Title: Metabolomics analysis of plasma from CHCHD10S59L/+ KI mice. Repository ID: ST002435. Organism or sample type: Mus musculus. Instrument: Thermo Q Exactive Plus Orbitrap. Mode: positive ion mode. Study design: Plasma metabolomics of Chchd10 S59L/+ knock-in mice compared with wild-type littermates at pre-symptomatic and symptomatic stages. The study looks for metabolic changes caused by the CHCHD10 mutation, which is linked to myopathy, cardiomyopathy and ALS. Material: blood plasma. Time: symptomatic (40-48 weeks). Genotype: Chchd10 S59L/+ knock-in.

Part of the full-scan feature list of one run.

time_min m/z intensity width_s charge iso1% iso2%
9.50 87.056 8.8e5 2 - - -
9.50 195.123 3.8e5 39 - - -
9.50 83.061 1.2e6 5 - - -
9.50 61.041 7.2e5 3 - - -
9.50 100.076 3.5e5 16 - - -
9.51 570.357 7.3e5 3 1 28 -
9.51 225.049 5.2e5 4 - - -
9.51 136.112 3.8e5 48 - - -
9.51 124.087 3.5e5 8 - - -
9.51 122.097 1.8e6 100 - - -
9.51 151.116 4.0e5 5 - - -
9.51 116.035 3.5e5 5 - - -
9.52 114.092 5.1e5 22 - - -
9.52 195.057 3.4e5 4 - - -
9.52 551.171 3.3e5 4 - - -
9.52 223.052 1.4e6 3 1 15 -
9.52 141.010 9.8e5 4 - - -
9.52 143.008 4.8e5 3 - - -
9.53 572.372 7.2e5 4 1 47 -
9.53 592.472 4.2e5 3 1 31 -
9.53 284.198 3.0e5 3 - - -
9.54 542.323 1.4e6 3 1 28 -
9.55 508.341 1.3e6 3 1 26 -
9.55 558.297 8.9e5 3 - - -
9.55 176.129 5.0e5 4 - - -
9.55 72.082 7.0e5 3 - - -
9.55 61.041 5.7e5 3 - - -
9.55 150.128 3.2e5 37 - - -
9.56 74.097 8.1e5 2 - - -
9.56 523.348 3.7e5 3 - - -
9.56 590.323 7.5e5 3 - - -
9.56 606.297 5.0e5 4 1 40 -
9.56 161.092 4.6e5 4 - - -
9.57 571.350 3.7e5 3 - - -
9.57 125.000 1.1e6 5 - - -
9.57 276.120 3.0e5 3 - - -
9.58 231.062 1.8e6 3 1 11 -
9.58 98.985 8.9e5 4 - - -
9.58 591.327 3.2e5 3 1 28 -
9.59 496.631 3.5e5 4 1 31 -
9.59 90.056 1.1e6 1 - - -
9.59 146.118 4.5e5 2 - - -
9.60 110.028 8.6e5 4 - - -
9.60 61.041 5.9e5 1 - - -
9.60 699.411 8.8e5 2 1 37 -
9.60 478.330 7.7e5 4 - - -
9.60 217.130 7.3e5 3 - - -
9.61 566.456 4.1e5 4 - - -
9.61 571.361 3.4e5 2 - - -
9.61 72.082 5.5e5 5 - - -
9.61 223.989 5.3e5 1 - - -
9.61 160.134 5.0e5 5 - - -
9.61 276.145 3.5e5 2 - - -
9.62 74.097 8.1e5 3 - - -
9.62 95.061 3.1e5 5 - - -
9.63 114.067 1.8e6 4 1 5 -
9.63 133.074 1.8e6 3 - - -
9.63 141.066 1.3e6 7 - - -
9.63 61.041 6.3e5 8 - - -
9.63 136.048 5.3e5 5 - - -
9.63 679.443 3.4e5 2 - - -
9.64 675.412 1.7e6 3 1 44 21
9.64 536.373 1.3e6 4 1 36 -
9.65 170.033 8.3e5 5 - - -
9.65 566.323 5.5e5 4 1 39 -
9.65 154.059 9.3e5 4 - - -
9.65 506.361 8.0e5 3 - - -
9.65 582.298 4.6e5 3 - - -
9.66 862.577 7.4e5 2 2 101 -
9.66 98.985 6.8e5 3 - - -
9.66 666.428 5.4e5 3 - - -
9.66 550.828 3.4e5 2 - - -
9.66 600.891 7.5e5 3 2 103 -
9.66 339.210 3.4e5 2 - - -
9.67 524.055 7.6e5 3 1 29 -
9.67 623.291 5.6e5 2 - - -
9.67 524.679 4.4e5 4 1 41 -
9.67 611.880 4.4e5 2 2 87 -
9.67 507.366 3.4e5 5 - - -
9.68 797.040 1.8e6 2 2 103 -
9.68 627.474 5.9e5 2 - - -
9.68 564.439 3.3e5 3 - - -
9.68 106.087 1.2e6 8 - - -
9.68 152.039 8.0e5 7 - - -
9.68 546.846 7.3e5 2 1 35 -
9.68 545.842 4.9e5 3 - - -
9.68 660.322 3.6e5 2 1 60 -
9.68 524.701 3.4e5 3 - - -
9.68 346.010 3.2e5 3 - - -
9.69 303.193 9.3e5 3 2 47 -
9.69 242.000 7.0e5 6 - - -
9.69 129.021 4.5e5 7 - - -
9.69 653.426 4.0e5 4 1 30 -
9.69 548.362 7.2e5 2 - - -
9.70 534.346 2.1e6 4 2 73 -
9.70 169.046 1.9e6 7 - - -
9.70 83.061 9.2e5 8 - - -
9.70 796.030 8.4e5 2 2 65 -
9.70 265.016 8.0e5 4 1 22 30
9.70 568.362 4.7e5 3 - - -
9.70 498.164 3.7e5 3 - - -
9.70 328.176 3.1e5 2 - - -
9.70 98.985 4.6e5 3 - - -
9.71 130.050 1.0e6 3 - - -
9.71 194.060 4.8e5 6 - - -
9.71 164.067 3.0e5 7 - - -
9.71 482.326 1.5e6 3 1 32 -
9.71 88.076 1.2e6 6 - - -
9.71 658.307 3.7e5 4 - - -
9.72 497.160 1.3e6 4 - - -
9.72 111.010 4.1e5 12 - - -
9.72 146.030 3.0e5 7 - - -
9.72 504.346 6.1e5 5 - - -
9.72 287.111 5.0e5 3 - - -
9.72 306.654 3.5e5 2 2 38 -
9.72 171.044 3.2e5 6 - - -
9.73 144.066 1.2e6 3 - - -
9.73 795.021 1.1e6 3 2 56 -
9.73 223.989 5.2e5 9 - - -
9.73 794.018 1.3e6 2 - - -
9.73 123.041 5.2e5 15 - - -
9.73 522.042 4.3e5 4 1 32 -
9.73 147.085 3.6e5 9 - - -
9.74 794.519 1.3e6 3 - - -
9.74 544.829 5.9e5 3 1 39 -
9.74 148.080 3.6e5 2 - - -
9.75 543.327 2.0e6 7 - - -
9.75 281.672 3.7e5 4 - - -
9.75 110.009 2.3e6 3 - - -
9.76 130.017 3.9e5 9 - - -
9.77 88.076 1.3e6 4 1 5 -
9.77 345.702 6.7e5 3 2 44 -
9.77 546.343 3.5e5 2 - - -
9.77 617.364 3.1e5 3 2 75 -
9.77 532.337 1.6e6 3 - - -
9.77 538.424 1.3e6 3 1 33 8
9.77 106.087 1.2e6 11 - - -
9.77 527.341 6.6e5 2 2 74 -
9.77 551.171 5.3e5 6 1 35 -
9.77 160.134 3.5e5 2 - - -
9.77 624.260 3.4e5 5 - - -
9.78 690.397 7.9e5 2 1 51 19
9.78 72.082 6.1e5 5 - - -
9.78 429.721 3.4e5 3 2 56 -
9.78 156.102 3.0e5 5 - - -
9.78 548.312 1.3e6 2 1 28 9
9.78 102.056 4.0e5 6 - - -
9.79 169.059 2.1e6 3 1 7 -
9.79 151.048 4.0e5 3 - - -
9.79 326.100 3.7e5 2 2 64 -
9.80 185.033 9.5e5 2 - - -
9.80 483.155 6.7e5 2 2 33 -
9.80 337.098 4.5e5 3 - - -
9.80 526.334 3.5e5 2 2 68 -
9.80 152.032 3.5e5 3 - - -
9.80 461.186 3.2e5 3 1 41 -
9.80 484.155 3.8e5 2 1 49 -
9.81 688.381 2.3e6 2 1 38 18
9.81 101.072 1.6e6 4 - - -
9.81 428.713 9.2e5 2 2 51 -
9.81 688.882 5.3e5 2 1 48 -
9.81 210.073 4.3e5 5 - - -
9.81 501.749 3.8e5 2 2 68 -
9.81 215.052 2.3e6 5 1 11 14
9.81 171.077 1.4e6 5 1 7 -
9.81 791.997 8.7e5 2 2 59 -
9.81 148.074 4.9e5 4 - - -
9.81 615.352 4.4e5 3 2 114 -
9.81 271.659 3.5e5 3 2 46 -
9.81 120.102 3.0e5 9 - - -
9.82 72.082 3.5e5 5 - - -
9.82 344.694 9.9e5 3 2 43 -
9.83 143.082 2.2e6 2 - - -
9.83 790.994 1.2e6 2 2 112 -
9.83 588.316 1.4e6 3 1 41 21
9.83 520.656 5.6e5 3 - - -
9.83 520.035 4.0e5 3 - - -
9.83 780.997 3.2e5 1 - - -
9.84 520.827 5.1e5 2 - - -
9.84 570.342 3.4e5 3 - - -
9.84 778.994 1.5e6 2 2 103 -
9.84 144.066 1.5e6 35 1 11 -
9.84 664.379 5.2e5 2 - - -
9.84 603.850 3.9e5 1 - - -
9.84 530.314 3.2e5 2 - - -
9.85 110.009 1.8e6 17 - - -
9.85 502.331 7.7e5 3 - - -
9.85 332.694 6.4e5 2 2 60 -
9.85 149.024 4.9e5 106 - - -
9.85 766.993 2.2e6 2 2 83 -
9.85 468.310 1.0e6 3 1 26 -
9.85 136.022 3.0e5 5 - - -
9.86 524.372 2.2e6 6 - - -
9.86 84.045 1.2e6 1 - - -
9.86 478.313 4.0e5 2 - - -
9.86 535.300 1.8e6 5 - - -
9.86 171.150 5.0e5 484 - - -
9.86 194.060 3.5e5 7 - - -
9.86 223.989 4.9e5 2 - - -
9.87 61.041 5.9e5 10 - - -
